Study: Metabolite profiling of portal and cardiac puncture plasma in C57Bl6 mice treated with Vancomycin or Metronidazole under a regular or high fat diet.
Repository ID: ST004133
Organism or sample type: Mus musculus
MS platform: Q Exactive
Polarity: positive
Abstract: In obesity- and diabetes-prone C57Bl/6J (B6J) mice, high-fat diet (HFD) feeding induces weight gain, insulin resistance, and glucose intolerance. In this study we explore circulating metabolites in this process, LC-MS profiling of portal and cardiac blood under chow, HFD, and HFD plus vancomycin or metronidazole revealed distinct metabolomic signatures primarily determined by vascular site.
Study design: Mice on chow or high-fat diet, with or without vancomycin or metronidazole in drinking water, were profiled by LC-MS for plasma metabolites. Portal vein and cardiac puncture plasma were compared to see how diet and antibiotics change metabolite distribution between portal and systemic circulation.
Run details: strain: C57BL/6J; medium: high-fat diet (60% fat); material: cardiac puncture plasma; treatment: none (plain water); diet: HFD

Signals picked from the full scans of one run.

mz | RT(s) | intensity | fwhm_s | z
79.021 | 904 | 2.3e6 | 2 | -
102.127 | 904 | 2.2e6 | 5 | -
125.986 | 904 | 6.9e5 | 1 | -
102.127 | 905 | 2.0e6 | 3 | -
79.021 | 908 | 2.3e6 | 7 | -
102.127 | 908 | 2.1e6 | 3 | -
102.127 | 910 | 2.3e6 | 1 | -
79.021 | 911 | 2.3e6 | 4 | -
182.984 | 911 | 1.4e6 | 233 | -
125.986 | 911 | 6.9e5 | 6 | -
141.958 | 911 | 6.4e5 | 6 | -
167.012 | 911 | 6.6e5 | 81 | -
125.986 | 914 | 6.7e5 | 2 | -
206.151 | 914 | 2.9e5 | 12 | 2
126.054 | 915 | 2.2e5 | 4 | -
125.986 | 916 | 6.8e5 | 3 | -
75.099 | 917 | 3.6e5 | 1 | -
125.986 | 918 | 7.0e5 | 7 | -
102.127 | 921 | 2.0e6 | 2 | -
126.054 | 921 | 2.2e5 | 3 | -
79.021 | 923 | 2.1e6 | 4 | -
126.054 | 923 | 2.2e5 | 12 | -
102.127 | 924 | 2.1e6 | 3 | -
125.986 | 928 | 7.0e5 | 3 | -
102.127 | 928 | 2.0e6 | 2 | -
79.021 | 930 | 2.1e6 | 2 | -
102.127 | 930 | 2.1e6 | 2 | -
125.986 | 931 | 7.2e5 | 2 | -
141.958 | 931 | 6.5e5 | 19 | -
125.986 | 932 | 6.8e5 | 2 | -
102.127 | 935 | 2.0e6 | 2 | -
125.986 | 935 | 6.6e5 | 2 | -
146.164 | 935 | 4.3e5 | 5 | -
79.021 | 936 | 2.1e6 | 7 | -
125.986 | 936 | 6.7e5 | 1 | -
102.127 | 937 | 2.2e6 | 3 | -
125.986 | 938 | 6.6e5 | 1 | -
128.070 | 938 | 1.8e5 | 3 | -
125.986 | 939 | 6.9e5 | 3 | -
141.958 | 939 | 6.4e5 | 5 | -
102.127 | 939 | 2.1e6 | 1 | -
102.127 | 940 | 2.0e6 | 1 | -
102.127 | 943 | 2.1e6 | 2 | -
102.127 | 945 | 2.2e6 | 3 | -
141.958 | 945 | 6.1e5 | 4 | -
125.986 | 945 | 6.7e5 | 3 | -
102.127 | 948 | 2.1e6 | 2 | -
146.164 | 949 | 4.4e5 | 20 | -
102.127 | 952 | 2.1e6 | 4 | -
125.986 | 952 | 6.8e5 | 3 | -
102.127 | 955 | 2.1e6 | 2 | -
125.986 | 956 | 6.9e5 | 5 | -
102.127 | 956 | 2.0e6 | 1 | -
171.185 | 957 | 3.4e5 | 11 | -
125.986 | 958 | 6.9e5 | 1 | -
